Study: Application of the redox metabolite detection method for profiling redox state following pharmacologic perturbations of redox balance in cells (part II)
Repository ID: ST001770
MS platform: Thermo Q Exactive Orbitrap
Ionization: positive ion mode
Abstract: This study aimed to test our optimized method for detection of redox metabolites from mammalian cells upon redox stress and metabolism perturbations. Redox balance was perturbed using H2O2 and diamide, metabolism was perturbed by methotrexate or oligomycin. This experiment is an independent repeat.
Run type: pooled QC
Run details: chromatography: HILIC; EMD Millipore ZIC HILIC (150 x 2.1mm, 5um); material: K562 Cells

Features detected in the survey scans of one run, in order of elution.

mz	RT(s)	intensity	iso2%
462.146	144	1.0e5	-
700.525	144	8.7e4	-
360.362	146	2.6e5	-
755.537	146	2.1e5	-
146.980	146	1.5e5	-
241.183	146	1.4e5	-
374.062	146	1.4e5	-
664.460	146	1.3e5	-
740.555	146	1.0e5	-
332.330	148	6.3e5	-
267.144	148	2.5e5	-
448.362	148	2.5e5	-
139.086	148	1.6e5	-
154.044	148	1.5e5	-
239.066	148	1.3e5	-
208.169	148	1.2e5	-
194.117	148	1.0e5	-
476.394	148	1.0e5	-
824.554	148	9.8e4	-
132.102	148	9.6e4	-
127.039	150	6.8e5	-
123.091	150	2.2e5	-
340.267	150	1.9e5	-
167.081	150	1.7e5	-
169.133	150	1.3e5	-
421.334	150	1.3e5	-
178.086	150	1.2e5	-
214.107	150	1.2e5	-
513.356	150	8.3e4	-
868.676	150	8.2e4	-
657.233	150	6.6e4	-
197.081	152	4.2e5	-
125.107	152	2.4e5	-
204.123	152	2.1e5	-
158.165	152	1.5e5	-
183.078	152	1.3e5	-
721.554	152	1.2e5	-
203.183	152	8.0e4	-
737.580	152	7.4e4	-
339.263	154	8.0e5	-
181.026	154	4.7e5	-
277.198	154	3.5e5	-
431.383	154	2.7e5	-
190.107	154	1.8e5	-
161.096	154	1.4e5	-
198.127	154	1.3e5	-
188.128	154	1.3e5	-
191.164	154	1.2e5	-
172.097	154	1.2e5	-
138.066	154	1.2e5	-
138.091	154	1.1e5	-
722.507	154	1.1e5	-
136.021	154	1.0e5	-
115.123	154	9.2e4	-
717.524	154	8.5e4	-
195.101	154	8.3e4	-
477.151	154	8.2e4	-
189.098	157	3.6e5	-
229.154	157	2.3e5	-
339.344	157	2.0e5	-
358.233	157	1.5e5	-
576.409	157	1.4e5	-
488.357	157	1.1e5	-
208.097	157	9.9e4	-
325.143	157	6.6e4	-
93.037	159	5.4e5	-
125.071	159	2.8e5	-
217.107	159	9.4e4	-
308.952	159	8.4e4	-
196.154	161	8.6e5	-
170.045	161	3.7e5	-
409.183	161	2.1e5	-
560.469	161	1.3e5	-
116.070	161	1.1e5	-
143.154	161	1.1e5	-
179.081	161	1.1e5	-
515.169	163	7.0e5	-
89.060	163	5.3e5	-
260.185	163	5.0e5	-
431.036	163	3.5e5	-
402.357	163	3.3e5	-
356.278	163	3.0e5	-
116.107	163	2.0e5	-
76.039	163	1.8e5	-
133.086	163	1.5e5	-
87.623	163	1.3e5	-
250.050	163	1.1e5	-
74.098	165	5.2e5	-
211.107	165	2.2e5	-
188.055	165	2.0e5	-
279.101	165	1.8e5	-
75.093	165	1.5e5	-
313.143	165	1.4e5	-
175.105	167	7.7e5	-
249.204	167	3.1e5	-
122.096	167	3.0e5	-
440.267	167	1.9e5	-
102.066	167	1.6e5	-
304.270	167	1.5e5	-
119.085	167	1.5e5	-
86.071	169	3.5e5	-
103.074	169	3.1e5	-
296.098	169	2.9e5	-
304.299	169	2.9e5	-
90.055	169	2.8e5	-
174.804	169	2.8e5	-
185.165	169	2.7e5	-
81.394	169	1.9e5	-
152.043	169	1.8e5	-
175.056	172	1.1e6	-
175.091	172	6.4e5	-
175.145	172	5.5e5	-
213.074	172	4.9e5	-
175.100	172	3.4e5	-
114.066	172	3.0e5	-
130.021	172	2.9e5	-
175.436	172	2.7e5	-
157.108	172	2.4e5	-
175.182	174	7.0e5	-
72.043	174	3.5e5	-
314.180	174	2.6e5	-
162.076	174	1.5e5	-
836.614	176	2.0e5	-
279.101	176	2.0e5	-
532.384	176	1.7e5	-
83.060	178	4.3e5	-
197.015	178	2.2e5	-
158.038	180	1.0e6	-
79.013	180	8.0e5	-
425.137	180	6.1e5	-
174.055	180	6.0e5	-
180.065	180	5.6e5	-
120.048	180	5.6e5	-
212.992	180	3.3e5	-
391.284	180	3.0e5	-
105.033	180	2.9e5	-
158.035	180	2.8e5	-
192.069	180	2.6e5	-
836.583	180	2.6e5	-
536.165	180	2.1e5	-
215.139	180	1.8e5	-
268.960	182	8.8e5	-
234.076	182	6.4e5	-
190.050	182	5.8e5	-
155.081	182	4.7e5	-
129.075	182	4.6e5	-
172.115	182	3.8e5	-
431.383	182	3.6e5	-
88.076	182	3.6e5	-
448.362	182	3.0e5	-
124.052	182	2.9e5	-
144.065	182	2.4e5	-
436.341	182	2.3e5	-
433.330	182	2.2e5	-
772.582	182	2.2e5	-
184.181	182	2.1e5	-
420.318	182	2.1e5	-
275.106	182	1.8e5	-
488.357	182	1.3e5	-
100.112	182	1.3e5	-
417.020	185	1.1e6	-
339.263	185	1.0e6	-
79.025	185	9.6e5	-
327.007	185	9.4e5	-
79.027	185	4.8e5	-
199.180	185	4.6e5	-
252.109	185	4.1e5	-
246.156	185	4.0e5	-
331.001	185	3.3e5	-
754.533	185	2.5e5	-
244.190	185	2.1e5	-
285.200	185	2.0e5	-
756.550	185	1.5e5	-
132.102	185	1.3e5	-
250.999	185	1.3e5	-
263.095	187	8.0e5	-
210.196	187	5.7e5	-
268.175	187	3.7e5	-
330.165	187	2.7e5	-
228.232	187	2.5e5	-
103.955	187	2.3e5	-
129.138	187	2.2e5	-
247.167	187	2.1e5	-
171.138	187	1.8e5	-
187.096	187	1.5e5	-
247.107	187	1.4e5	-
344.227	187	1.3e5	-
719.539	187	1.3e5	-
241.154	187	1.2e5	-
205.086	187	1.2e5	-
402.357	187	1.2e5	-
336.108	187	1.1e5	-
750.539	187	9.0e4	-
284.196	189	1.2e6	-
146.980	189	9.1e5	-
202.180	189	6.8e5	-
152.047	189	4.9e5	-
170.092	189	4.4e5	-
156.065	189	2.9e5	-
692.557	189	2.6e5	-
